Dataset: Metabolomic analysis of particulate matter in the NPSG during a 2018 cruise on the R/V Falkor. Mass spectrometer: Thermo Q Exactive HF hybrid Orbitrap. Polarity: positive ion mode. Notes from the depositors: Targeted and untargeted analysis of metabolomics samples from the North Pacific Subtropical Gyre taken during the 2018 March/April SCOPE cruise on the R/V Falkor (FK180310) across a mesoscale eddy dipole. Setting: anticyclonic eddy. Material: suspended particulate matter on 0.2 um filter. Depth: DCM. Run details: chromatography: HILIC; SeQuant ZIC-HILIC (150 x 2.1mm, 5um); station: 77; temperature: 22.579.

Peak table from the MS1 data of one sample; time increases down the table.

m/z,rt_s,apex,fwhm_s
290.269,463,5.1e4,11
274.129,463,4.6e4,11
142.123,463,4.5e4,9
172.133,464,1.1e5,51
84.012,464,8.8e4,96
232.118,464,5.7e4,30
199.042,465,1.7e5,82
152.074,465,1.2e5,16
404.264,465,6.9e4,9
319.195,465,5.0e4,9
153.077,466,4.7e4,6
220.118,467,1.0e5,80
124.038,467,9.0e4,98
103.087,467,8.9e4,100
142.086,467,8.4e4,36
157.097,467,7.5e4,11
182.094,467,6.9e4,15
73.077,467,6.6e4,26
115.123,467,6.5e4,29
113.071,467,6.0e4,20
329.196,467,5.4e4,9
87.056,467,5.2e4,9
147.092,467,4.9e4,5
243.207,467,4.6e4,5
73.065,468,8.2e4,107
273.170,468,5.8e4,36
152.047,468,5.3e4,17
161.063,469,1.3e5,17
167.068,469,7.6e4,41
172.181,469,7.4e4,88
176.092,470,9.0e4,38
167.047,470,6.8e4,52
84.081,470,5.1e4,18
190.144,470,1.4e5,14
240.123,470,6.0e4,38
117.102,470,5.9e4,32
97.040,470,5.8e4,33
241.004,470,5.7e4,24
391.284,470,5.5e4,13
230.175,470,5.2e4,6
153.066,470,5.1e4,17
274.201,470,4.3e4,5
123.117,471,1.7e5,65
165.051,471,1.6e5,75
214.975,471,1.1e5,26
201.039,471,7.2e4,22
165.064,471,7.1e4,24
295.190,471,6.9e4,40
303.937,471,6.2e4,6
390.249,471,6.0e4,11
143.011,471,5.8e4,24
139.087,471,5.7e4,19
271.190,471,5.5e4,6
410.238,471,5.5e4,15
111.067,471,5.4e4,10
159.117,471,5.3e4,15
281.138,471,4.4e4,5
168.044,472,8.0e4,64
376.197,472,6.7e4,19
283.283,472,5.7e4,17
94.546,473,2.8e5,32
223.977,473,2.5e5,380
198.997,473,2.0e5,32
240.023,473,1.5e5,34
251.985,473,9.1e4,25
216.123,473,6.5e4,44
112.040,473,6.0e4,15
102.067,473,4.6e4,8
133.099,474,1.2e5,14
107.049,475,4.2e4,6
330.191,476,6.2e4,8
336.326,476,4.7e4,15
223.096,476,4.4e4,5
242.021,477,9.1e4,38
300.181,477,5.7e4,6
284.149,477,4.6e4,7
95.049,478,8.9e4,10
145.061,478,7.9e4,36
247.166,478,6.6e4,75
229.155,478,5.2e4,16
192.138,478,5.2e4,6
71.050,478,4.1e4,10
239.957,479,2.5e5,45
227.148,479,7.1e4,20
280.176,480,4.4e4,9
167.143,481,4.9e4,19
142.123,481,4.3e4,6
127.050,482,5.7e4,46
200.994,483,1.1e5,33
241.954,483,9.1e4,35
148.043,483,7.7e4,15
200.128,483,4.8e4,9
199.998,483,4.5e4,6
147.092,483,4.3e4,11
278.212,483,4.0e4,5
802.964,484,4.3e4,11
95.049,486,7.7e4,10
257.990,487,1.2e5,49
134.081,487,1.1e5,45
129.102,488,2.8e5,234
174.113,488,2.3e5,146
198.930,488,8.4e4,40
196.933,488,6.0e4,32
116.985,488,5.3e4,20
115.123,488,4.6e4,5
157.170,489,2.2e5,27
237.959,489,2.0e5,45
178.123,489,1.3e5,74
184.097,489,5.0e4,12
227.933,489,4.3e4,5
333.879,490,8.5e4,38
183.037,490,7.6e4,21
229.107,490,4.5e4,8
214.943,490,4.3e4,16
273.133,490,5.1e4,21
182.081,491,2.0e5,23
259.987,491,1.1e5,45
251.934,491,6.9e4,37
286.165,491,5.0e4,7
250.907,491,4.6e4,7
134.643,491,4.5e4,7
256.154,491,4.0e4,6
763.008,492,1.1e5,39
133.101,492,5.8e4,15
297.170,492,5.6e4,11
97.040,492,5.2e4,14
216.963,492,5.2e4,11
185.034,492,5.1e4,22
163.075,492,4.8e4,26
82.053,492,4.5e4,8
94.546,493,2.9e5,21
161.033,493,5.9e4,25
85.065,493,4.9e4,6
335.877,494,6.5e4,45
135.454,494,4.5e4,5
327.180,494,4.1e4,12
63.027,495,2.1e5,17
753.023,495,1.5e5,36
138.047,495,1.3e5,15
147.047,495,1.2e5,21
95.050,495,7.9e4,13
182.059,495,7.3e4,10
88.040,495,5.4e4,10
391.284,495,5.2e4,27
73.077,495,4.0e4,5
131.070,496,2.2e5,12
160.133,496,1.7e5,20
183.138,496,4.4e4,17
192.138,497,4.7e4,8
165.064,498,4.2e4,8
100.040,499,1.1e5,15
191.074,499,6.3e4,21
490.003,499,4.7e4,7
295.190,499,4.6e4,6
761.011,500,2.2e5,40
175.112,500,4.6e4,5
87.045,500,4.3e4,5
222.149,501,4.8e4,6
214.943,501,4.3e4,7
96.045,501,4.1e4,8
755.020,502,2.9e5,37
222.991,502,4.7e4,40
286.165,502,4.6e4,11
382.000,503,8.7e4,36
215.092,503,5.1e4,9
122.072,503,4.1e4,6
216.123,503,4.0e4,5
345.003,504,4.9e4,8
187.108,505,5.2e4,22
184.097,505,3.9e4,9
105.045,506,5.5e4,9
242.223,507,1.4e5,18
383.997,507,8.6e4,45
95.049,507,5.8e4,5
168.044,507,4.4e4,5
98.069,507,4.3e4,10
297.170,507,4.2e4,16
125.045,508,5.2e4,11
246.134,509,4.5e4,17
199.133,510,5.0e4,24
576.032,511,5.7e4,35
226.180,511,4.5e4,6
142.054,511,4.1e4,8
143.154,511,7.8e4,26
133.101,511,5.2e4,24
95.049,512,5.3e4,22
88.113,513,2.9e5,19
575.033,513,5.4e4,33
192.138,513,4.6e4,6
166.071,515,5.4e4,16
290.269,515,4.7e4,6
97.040,516,4.9e4,62
272.149,516,4.3e4,8
101.079,516,4.3e4,30
95.546,518,5.3e4,11
574.035,519,6.1e4,31
599.022,519,5.0e4,6
128.071,519,4.6e4,10
185.034,519,4.0e4,5
218.139,520,4.7e4,16
